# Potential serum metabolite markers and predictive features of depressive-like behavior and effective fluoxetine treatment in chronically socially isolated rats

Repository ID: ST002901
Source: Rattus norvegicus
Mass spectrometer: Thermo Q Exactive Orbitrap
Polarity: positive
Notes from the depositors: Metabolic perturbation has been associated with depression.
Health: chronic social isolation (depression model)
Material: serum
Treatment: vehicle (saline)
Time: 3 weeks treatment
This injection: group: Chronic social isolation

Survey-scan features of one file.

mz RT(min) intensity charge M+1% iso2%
400.3411 5.92 1.5e7 1 25 4
398.3253 5.92 3.3e6 1 22 -
95.0602 5.92 2.9e6 - - -
253.1000 5.97 9.4e7 1 12 6
531.3086 5.97 2.2e6 1 30 -
372.3098 6.03 5.2e6 1 24 3
370.2941 6.03 3.3e6 1 23 -
219.1739 6.08 1.8e6 1 18 -
294.1540 6.14 3.2e7 1 13 2
301.1710 6.14 2.2e6 1 7 -
132.1016 6.14 2.1e6 - - -
344.2784 6.19 3.7e6 1 18 -
252.0779 6.25 2.3e7 1 14 31
254.0935 6.47 3.7e7 - - -
256.0905 6.47 1.2e7 1 14 1
81.0446 6.47 6.6e6 - - -
209.0723 6.47 4.1e6 1 14 32
226.0988 6.47 3.6e6 1 11 30
533.3242 6.52 3.2e6 1 26 -
83.0602 6.57 1.4e8 - - -
238.0624 6.57 5.5e6 1 13 33
166.0720 6.63 1.8e7 1 5 3
223.0515 6.63 5.4e6 1 11 29
142.0774 6.63 2.8e6 1 12 4
288.2159 6.63 2.1e6 1 14 -
141.0695 6.63 1.8e6 1 12 -
163.0305 6.63 1.8e6 1 15 31
240.0780 6.68 2.0e8 1 13 32
195.0567 6.68 1.7e7 1 11 32
177.0462 6.68 1.1e7 1 11 31
61.0398 6.68 8.6e6 - - -
205.0410 6.68 8.2e6 1 13 33
100.0755 6.68 7.2e6 1 6 -
151.0306 6.68 4.8e6 1 11 30
166.0415 6.68 4.6e6 1 10 30
125.0150 6.68 4.5e6 1 8 30
132.1016 6.68 4.0e6 - - -
222.0675 6.68 3.6e6 1 12 26
102.0660 6.68 2.3e6 - - -
138.9942 6.68 2.1e6 1 8 33
115.0540 6.68 2.0e6 1 10 -
156.1380 6.74 1.1e7 1 9 -
300.2887 6.74 5.3e6 - - -
282.2782 6.74 2.8e6 - - -
219.1738 6.74 1.8e6 - - -
81.0448 6.79 4.9e6 - - -
83.0603 6.90 1.4e8 1 6 -
752.5564 6.90 2.1e6 1 47 -
750.5410 6.90 2.0e6 1 45 -
280.1383 6.96 9.0e6 1 11 1
533.3242 6.96 4.8e6 1 30 -
260.1848 6.96 3.9e6 1 12 -
83.0602 7.02 1.6e8 1 5 -
61.0398 7.02 9.1e6 - - -
242.0933 7.07 5.8e6 1 13 33
302.1952 7.07 4.7e6 1 15 -
83.0602 7.24 1.6e8 - - -
246.1695 7.24 4.5e7 1 13 1
142.1224 7.24 9.5e6 1 8 -
312.1102 7.29 3.1e6 1 12 5
266.1380 7.29 2.6e6 - - -
267.1154 7.29 2.4e6 1 12 4
81.0448 7.35 4.8e6 - - -
280.1535 7.35 2.0e6 - - -
61.0398 7.40 7.7e6 - - -
84.0635 7.40 7.5e6 - - -
245.1853 7.40 2.5e6 1 11 -
60.0446 7.40 2.1e6 - - -
232.1540 7.46 1.0e8 1 12 1
118.1224 7.51 2.2e6 1 6 -
319.1643 7.57 1.8e6 - - -
258.1077 7.62 2.1e6 - - -
102.0912 7.62 1.9e6 1 6 -
302.1954 7.68 1.1e7 1 16 -
132.1017 7.68 6.5e6 - - -
86.0962 7.68 3.6e6 1 6 -
202.1070 7.73 1.0e7 1 10 -
100.0755 7.73 6.3e6 - - -
204.0862 7.73 2.2e6 - - -
104.1068 7.79 3.8e6 - - -
464.3125 7.84 7.7e6 1 25 -
466.3284 7.84 5.6e6 1 26 -
226.0814 7.84 2.8e6 1 9 -
367.1489 7.84 1.8e6 1 20 -
160.1329 7.90 7.9e6 - - -
438.2966 7.90 5.3e6 1 23 -
218.1383 7.95 3.0e8 1 11 1
161.1362 7.95 2.2e6 - - -
526.2912 7.95 2.0e6 - - -
83.0602 8.01 1.7e8 1 5 -
482.3230 8.01 2.7e7 1 24 4
502.2912 8.01 1.2e7 1 26 -
480.3074 8.01 9.3e6 1 24 -
61.0398 8.01 5.2e6 - - -
229.1538 8.01 3.8e6 - - -
454.2920 8.06 1.6e7 1 22 3
207.1125 8.06 1.5e7 - - -
478.2918 8.06 1.3e7 1 24 -
132.1017 8.06 9.5e6 - - -
166.0859 8.06 3.4e6 - - -
601.3333 8.06 1.9e6 1 31 -
173.1282 8.12 5.7e7 - - -
202.1798 8.12 1.5e7 - - -
72.0807 8.12 1.4e7 - - -
167.0925 8.12 1.0e7 - - -
120.0805 8.12 3.5e6 - - -
338.0861 8.12 3.2e6 - - -
95.0601 8.12 2.8e6 - - -
830.5680 8.17 2.5e7 1 53 27
810.5996 8.23 1.4e8 1 49 13
808.5830 8.23 5.2e7 1 50 -
806.5681 8.23 4.7e7 1 50 -
834.5984 8.23 2.7e7 1 52 -
824.6135 8.23 3.1e6 1 49 -
766.5726 8.23 2.0e6 - - -
782.5682 8.29 1.2e8 1 49 -
796.5829 8.29 7.9e6 1 58 14
826.5919 8.29 4.5e6 1 46 -
794.6034 8.29 2.5e6 - - -
780.5521 8.29 2.5e6 1 48 -
786.5985 8.35 1.0e8 1 48 15
166.0852 8.35 1.2e7 - - -
126.0659 8.35 5.7e6 - - -
756.5514 8.35 5.6e6 1 47 -
81.0446 8.35 4.9e6 - - -
768.5875 8.35 2.7e6 1 54 -
800.6133 8.35 2.2e6 1 47 -
758.5675 8.40 1.9e8 1 46 30
76.0755 8.40 1.6e7 1 4 -
151.1436 8.40 8.1e6 - - -
744.5515 8.40 6.7e6 1 46 -
772.5825 8.40 6.0e6 1 48 29
798.5611 8.40 5.1e6 1 48 -
732.5514 8.40 4.9e6 1 43 -
730.5357 8.40 3.3e6 1 56 -
546.2808 8.40 2.1e6 1 26 -
104.1067 8.46 5.6e8 1 6 -
120.0804 8.46 3.0e8 1 9 -
176.1129 8.46 5.4e7 - - -
129.1042 8.46 4.2e7 - - -
167.0891 8.46 3.2e7 - - -
118.0648 8.46 1.8e7 1 10 -
734.5668 8.46 1.7e7 1 52 14
103.0540 8.46 9.5e6 - - -
802.5922 8.46 3.8e6 1 50 15
175.1095 8.46 3.6e6 - - -
149.0592 8.46 3.0e6 - - -
746.6025 8.46 3.0e6 1 49 -
800.5751 8.46 2.8e6 1 36 -
60.0809 8.46 2.4e6 - - -
720.5513 8.46 2.3e6 1 40 12
105.1037 8.46 2.3e6 - - -
131.0487 8.46 2.1e6 - - -
152.1072 8.46 2.0e6 - - -
124.0849 8.46 1.9e6 - - -
166.0801 8.46 1.8e6 - - -
83.0601 8.51 1.4e8 - - -
132.1013 8.51 2.4e7 - - -
774.5613 8.51 8.8e6 1 49 14
104.1107 8.51 3.3e6 - - -
61.0397 8.51 3.3e6 - - -
104.1033 8.51 2.9e6 - - -
720.5871 8.51 2.1e6 1 37 -
139.1185 8.51 1.8e6 - - -
842.5867 8.51 1.8e6 1 39 9
204.1225 8.57 3.0e8 1 9 -
86.0961 8.57 3.3e7 - - -
814.5558 8.57 3.1e6 1 54 22
830.5506 8.57 3.1e6 1 46 13
858.5817 8.57 2.5e6 1 50 12
132.1016 8.62 9.1e8 1 7 -
139.1187 8.62 7.0e7 - - -
209.0915 8.62 1.7e7 - - -
92.1100 8.62 9.0e6 - - -
192.0649 8.62 3.8e6 - - -
138.1153 8.62 2.8e6 - - -
136.0752 8.62 2.3e6 - - -
146.0596 8.62 1.8e6 - - -
114.0660 8.67 4.8e8 1 5 -
86.0962 8.67 1.3e8 1 6 -
81.0447 8.67 5.8e6 - - -
115.0630 8.67 5.5e6 - - -
112.0503 8.73 2.8e8 1 5 -
341.1558 8.73 6.5e7 - - -
228.0972 8.73 5.7e7 1 10 -
238.0986 8.73 6.2e6 1 16 31
805.6189 8.73 2.6e6 1 54 -
455.1874 8.78 8.0e7 - - -
807.6336 8.78 3.3e6 1 48 -
83.0603 8.84 9.9e7 1 7 -
813.6815 8.84 2.8e7 1 47 29
811.6661 8.84 1.3e7 1 50 -
799.6660 8.84 2.4e6 1 53 -
809.6497 8.84 2.4e6 1 45 -
147.1205 8.84 1.8e6 - - -
787.6659 8.89 4.6e6 1 49 14
731.6041 8.89 3.8e6 - - -
785.6502 8.89 3.7e6 1 47 -
801.6816 8.89 3.6e6 1 50 13
262.1640 8.89 2.4e6 1 15 -
